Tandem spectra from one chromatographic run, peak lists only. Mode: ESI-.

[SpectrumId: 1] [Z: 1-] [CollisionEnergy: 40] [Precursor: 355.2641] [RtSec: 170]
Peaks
355.265;100,
301.802;18,
231.767;12,
116.928;36,
109.888;12,
99.925;31,
61.987;20

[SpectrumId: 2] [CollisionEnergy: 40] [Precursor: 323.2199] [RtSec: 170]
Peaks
323.221;36,
301.786;18,
255.233;100,
243.069;7,
207.855;8,
155.036;6,
76.109;8,
61.072;6

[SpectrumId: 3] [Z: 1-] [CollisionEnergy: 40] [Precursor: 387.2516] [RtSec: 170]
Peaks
387.252;29,
305.248;100,
141.015;4,
59.012;29

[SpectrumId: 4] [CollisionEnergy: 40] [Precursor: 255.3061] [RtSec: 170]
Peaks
255.296;1,
255.233;100,
255.153;1

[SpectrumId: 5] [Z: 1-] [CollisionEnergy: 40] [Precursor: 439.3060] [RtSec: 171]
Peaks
301.795;7,
216.222;4,
128.891;3,
59.013;100

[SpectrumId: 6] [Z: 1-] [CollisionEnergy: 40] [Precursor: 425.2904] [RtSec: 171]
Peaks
130.247;82,
120.656;85,
112.964;77,
109.189;75,
102.345;69,
99.189;87,
96.959;100,
96.633;69,
63.530;73

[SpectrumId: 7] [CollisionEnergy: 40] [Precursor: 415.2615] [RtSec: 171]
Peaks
301.795;55,
98.101;15,
71.938;15,
59.013;100,
52.977;14

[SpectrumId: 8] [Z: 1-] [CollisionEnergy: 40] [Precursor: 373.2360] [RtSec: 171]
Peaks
373.235;27,
352.255;6,
305.248;100,
301.791;12,
203.807;6,
97.118;5,
59.013;8

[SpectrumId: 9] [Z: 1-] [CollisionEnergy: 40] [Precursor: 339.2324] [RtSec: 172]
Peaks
339.235;55,
183.011;8,
163.112;100

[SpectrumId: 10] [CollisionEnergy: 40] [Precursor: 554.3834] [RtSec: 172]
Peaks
494.361;100,
405.277;7,
334.197;6,
301.776;7,
168.042;8,
102.854;6,
89.079;5,
78.958;72,
52.944;6

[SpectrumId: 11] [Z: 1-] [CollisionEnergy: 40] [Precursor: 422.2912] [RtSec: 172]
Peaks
318.808;96,
301.803;100,
279.736;98,
181.194;79

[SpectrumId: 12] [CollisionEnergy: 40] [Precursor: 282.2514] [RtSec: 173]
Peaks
282.252;100,
212.391;3,
186.543;3,
107.850;3,
75.383;3,
71.573;3,
65.484;3

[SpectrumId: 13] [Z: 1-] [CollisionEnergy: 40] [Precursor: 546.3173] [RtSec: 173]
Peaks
464.314;100,
403.259;6,
301.792;6,
267.269;21,
196.037;29,
140.011;25,
120.962;5,
101.078;4,
78.958;85

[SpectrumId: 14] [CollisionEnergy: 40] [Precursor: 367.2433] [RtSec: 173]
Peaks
301.786;100,
245.900;57,
107.092;61

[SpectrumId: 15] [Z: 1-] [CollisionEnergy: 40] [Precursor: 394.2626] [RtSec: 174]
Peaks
301.792;25,
258.045;8,
113.110;8,
61.987;100

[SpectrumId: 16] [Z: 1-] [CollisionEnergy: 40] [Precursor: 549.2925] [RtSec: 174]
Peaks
549.296;45,
464.318;100,
301.784;33,
267.269;29,
196.038;28,
193.771;20,
170.087;19,
140.010;24,
78.958;87,
61.987;69

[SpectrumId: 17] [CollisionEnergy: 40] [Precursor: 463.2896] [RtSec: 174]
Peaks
463.292;63,
445.270;13,
301.779;19,
165.121;13,
96.959;100,
71.901;10,
59.013;64

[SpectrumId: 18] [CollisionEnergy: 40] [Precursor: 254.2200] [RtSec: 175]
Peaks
254.221;100,
194.615;10,
116.338;9,
79.369;10,
67.031;9,
56.510;9,
51.819;8

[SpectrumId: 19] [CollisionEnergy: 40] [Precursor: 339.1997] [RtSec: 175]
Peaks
339.196;100,
332.825;8,
301.773;15,
215.924;8,
183.011;45,
179.064;8,
163.112;86,
97.130;8,
95.001;8

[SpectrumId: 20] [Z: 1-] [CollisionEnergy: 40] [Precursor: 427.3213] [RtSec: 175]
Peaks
427.322;100,
409.312;4,
371.295;6,
301.802;10,
175.857;3,
103.863;2,
70.040;3,
59.013;5

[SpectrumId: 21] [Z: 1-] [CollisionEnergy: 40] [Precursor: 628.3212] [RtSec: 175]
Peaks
464.312;100,
452.401;15,
354.812;16,
301.802;19,
267.270;23,
197.833;14,
196.038;19,
139.185;14,
88.012;16,
78.958;57

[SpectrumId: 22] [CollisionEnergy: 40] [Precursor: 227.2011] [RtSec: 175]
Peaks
227.201;100,
172.644;6,
120.613;6,
93.837;6,
88.276;5,
75.596;6,
56.013;7

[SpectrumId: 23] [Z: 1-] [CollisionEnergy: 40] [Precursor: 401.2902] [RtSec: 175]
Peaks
301.794;100,
248.756;50,
235.493;52,
156.584;50,
143.825;54,
134.787;52,
76.374;49,
75.175;45

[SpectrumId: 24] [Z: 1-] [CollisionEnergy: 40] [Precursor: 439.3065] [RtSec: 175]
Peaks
435.328;32,
301.781;39,
216.186;21,
59.012;100

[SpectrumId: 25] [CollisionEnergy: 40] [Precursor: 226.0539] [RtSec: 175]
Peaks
226.054;44,
184.043;25,
156.011;40,
141.000;27,
64.033;12,
57.033;100

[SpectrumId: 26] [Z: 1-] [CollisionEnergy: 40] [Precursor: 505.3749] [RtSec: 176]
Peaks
354.376;34,
301.806;31,
116.145;31,
59.013;100

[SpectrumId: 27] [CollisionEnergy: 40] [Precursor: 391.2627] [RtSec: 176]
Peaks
59.013;100

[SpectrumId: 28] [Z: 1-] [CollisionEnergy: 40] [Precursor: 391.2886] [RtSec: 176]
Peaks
59.013;100

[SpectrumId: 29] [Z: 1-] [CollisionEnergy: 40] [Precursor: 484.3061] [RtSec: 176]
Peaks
312.291;100,
301.793;35,
224.140;13,
214.204;12,
142.813;14,
87.060;13

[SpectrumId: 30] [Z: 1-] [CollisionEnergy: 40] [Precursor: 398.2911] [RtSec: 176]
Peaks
319.060;100,
228.201;90,
101.052;93,
59.896;95

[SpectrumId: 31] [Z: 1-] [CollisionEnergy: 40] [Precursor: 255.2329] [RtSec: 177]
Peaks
255.297;1,
255.232;100,
255.150;1

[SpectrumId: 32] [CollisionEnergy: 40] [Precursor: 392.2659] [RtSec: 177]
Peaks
338.042;5,
301.781;7,
153.026;4,
103.928;5,
62.073;4,
60.016;10,
59.013;100

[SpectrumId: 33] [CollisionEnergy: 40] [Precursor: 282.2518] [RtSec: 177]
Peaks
282.252;100,
201.454;3,
95.852;3,
70.566;3,
70.561;3,
62.450;2

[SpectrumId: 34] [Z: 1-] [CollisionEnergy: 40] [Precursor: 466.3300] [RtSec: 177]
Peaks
466.330;100,
405.277;19,
301.790;6,
294.358;3,
230.832;3,
140.011;30,
86.056;4,
78.958;93,
61.987;4,
59.013;4

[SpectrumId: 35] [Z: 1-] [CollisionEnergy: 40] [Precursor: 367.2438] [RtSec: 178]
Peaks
310.736;86,
301.774;81,
205.161;100

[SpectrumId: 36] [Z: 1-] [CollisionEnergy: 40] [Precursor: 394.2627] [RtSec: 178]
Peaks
355.788;7,
301.797;18,
263.716;7,
66.953;6,
61.987;100,
59.013;11

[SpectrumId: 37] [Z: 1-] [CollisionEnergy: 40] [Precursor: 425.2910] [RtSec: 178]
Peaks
346.854;43,
301.798;100,
112.494;41,
102.766;42,
83.119;55,
75.662;52,
68.324;54,
58.526;44,
54.795;38

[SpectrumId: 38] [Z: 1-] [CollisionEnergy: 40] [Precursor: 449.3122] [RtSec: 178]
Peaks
301.785;100,
124.715;44,
113.603;34,
81.692;31,
73.699;33,
60.117;33,
53.233;31,
53.171;28,
51.217;29

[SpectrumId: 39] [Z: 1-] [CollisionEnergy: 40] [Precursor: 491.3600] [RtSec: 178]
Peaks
301.808;85,
267.302;100,
160.150;93,
156.936;97,
152.102;87

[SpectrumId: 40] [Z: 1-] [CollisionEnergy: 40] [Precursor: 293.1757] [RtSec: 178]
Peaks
293.178;61,
249.186;20,
236.105;67,
221.154;100,
220.146;52,
193.159;52,
192.115;21,
136.089;31,
96.959;29,
71.013;9

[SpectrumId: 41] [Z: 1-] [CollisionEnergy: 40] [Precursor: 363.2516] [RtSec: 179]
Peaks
363.249;24,
301.805;10,
281.249;100,
139.033;3,
59.013;21

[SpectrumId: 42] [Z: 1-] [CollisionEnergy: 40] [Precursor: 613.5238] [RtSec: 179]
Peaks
301.793;10,
281.248;100,
250.350;5,
170.350;6,
142.803;5,
118.273;5,
113.579;6,
86.349;6,
75.466;5,
61.835;5

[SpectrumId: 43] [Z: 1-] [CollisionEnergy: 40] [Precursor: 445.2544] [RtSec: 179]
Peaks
363.251;85,
289.929;13,
281.248;100,
214.171;13,
141.016;27,
80.020;12,
59.013;58,
51.950;13

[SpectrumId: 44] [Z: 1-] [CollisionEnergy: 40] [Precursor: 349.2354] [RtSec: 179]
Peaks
349.236;31,
301.803;10,
281.248;100,
72.875;6,
53.913;6

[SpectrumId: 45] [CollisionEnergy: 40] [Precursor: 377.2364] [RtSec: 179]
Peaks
301.785;41,
281.248;100,
174.857;12,
55.890;13

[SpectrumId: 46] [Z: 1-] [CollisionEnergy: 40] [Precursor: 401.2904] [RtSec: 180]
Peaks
399.584;29,
301.792;100,
226.377;26,
146.161;23,
122.211;25,
82.552;25,
62.632;26

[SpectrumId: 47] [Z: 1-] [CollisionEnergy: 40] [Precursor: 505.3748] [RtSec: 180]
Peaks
379.325;9,
301.799;13,
281.249;13,
138.162;9,
97.096;9,
59.012;100

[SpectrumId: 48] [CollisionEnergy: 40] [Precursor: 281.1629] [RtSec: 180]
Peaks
281.341;1,
281.248;100,
281.175;1

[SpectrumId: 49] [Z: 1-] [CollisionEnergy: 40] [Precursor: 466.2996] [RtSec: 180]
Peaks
333.980;19,
301.785;26,
281.248;100,
187.960;15,
96.959;17,
78.958;37,
69.073;13,
61.987;19,
55.933;16

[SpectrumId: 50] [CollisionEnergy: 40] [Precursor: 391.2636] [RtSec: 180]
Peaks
59.013;100

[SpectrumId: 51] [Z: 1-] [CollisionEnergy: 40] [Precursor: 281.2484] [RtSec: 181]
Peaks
281.323;1,
281.248;100,
281.152;1

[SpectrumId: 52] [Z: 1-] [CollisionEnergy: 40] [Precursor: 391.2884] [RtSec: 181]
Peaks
59.012;100

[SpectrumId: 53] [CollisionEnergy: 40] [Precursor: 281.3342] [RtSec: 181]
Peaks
281.322;1,
281.306;1,
281.248;100,
281.155;1

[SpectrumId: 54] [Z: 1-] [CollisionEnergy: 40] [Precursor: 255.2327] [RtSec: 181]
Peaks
255.233;100,
237.223;1

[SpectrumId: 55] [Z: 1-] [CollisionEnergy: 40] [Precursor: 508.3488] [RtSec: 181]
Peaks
446.733;32,
301.802;42,
109.137;28,
99.900;31,
61.987;100

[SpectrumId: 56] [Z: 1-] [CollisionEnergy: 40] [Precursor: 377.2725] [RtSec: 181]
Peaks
321.905;7,
301.815;8,
301.778;12,
294.682;6,
281.248;100,
167.038;5,
93.009;6,
56.016;5

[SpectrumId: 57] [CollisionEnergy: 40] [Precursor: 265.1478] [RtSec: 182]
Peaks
265.148;94,
109.116;3,
96.959;100

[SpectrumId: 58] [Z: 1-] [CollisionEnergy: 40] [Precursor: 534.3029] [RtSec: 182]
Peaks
456.178;9,
312.290;100,
301.800;11,
249.726;7,
125.001;9

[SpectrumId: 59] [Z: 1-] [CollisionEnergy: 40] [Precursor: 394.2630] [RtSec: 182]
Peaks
301.806;10,
275.893;6,
61.987;100,
59.013;9

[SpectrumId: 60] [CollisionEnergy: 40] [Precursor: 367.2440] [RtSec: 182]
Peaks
255.375;35,
242.567;33,
133.429;29,
127.346;26,
107.939;27,
87.139;28,
72.158;27,
70.671;29,
63.624;26,
61.987;100

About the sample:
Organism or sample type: Homo sapiens; Rickettsia parkeri
Acquired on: Thermo Q Exactive HF hybrid Orbitrap
Study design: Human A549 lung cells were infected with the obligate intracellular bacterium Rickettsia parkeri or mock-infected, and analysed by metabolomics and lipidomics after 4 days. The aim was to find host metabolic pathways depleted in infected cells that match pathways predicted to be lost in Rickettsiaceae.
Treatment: Rickettsia parkeri infection
Strain: A549
Material: A549 cells
Time: 4 days
Dataset: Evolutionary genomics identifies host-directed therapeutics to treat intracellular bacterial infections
